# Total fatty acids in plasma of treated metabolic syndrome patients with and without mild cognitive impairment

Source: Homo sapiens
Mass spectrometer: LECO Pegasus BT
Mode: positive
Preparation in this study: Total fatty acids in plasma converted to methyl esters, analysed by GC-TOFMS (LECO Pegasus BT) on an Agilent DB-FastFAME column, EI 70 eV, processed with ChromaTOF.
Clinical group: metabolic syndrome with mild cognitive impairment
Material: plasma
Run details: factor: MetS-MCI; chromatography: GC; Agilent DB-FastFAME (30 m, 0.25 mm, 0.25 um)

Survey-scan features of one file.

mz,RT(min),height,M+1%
74.015,6.42,7.4e1,-
74.015,10.41,2.9e2,-
67.054,13.64,4.3e4,-
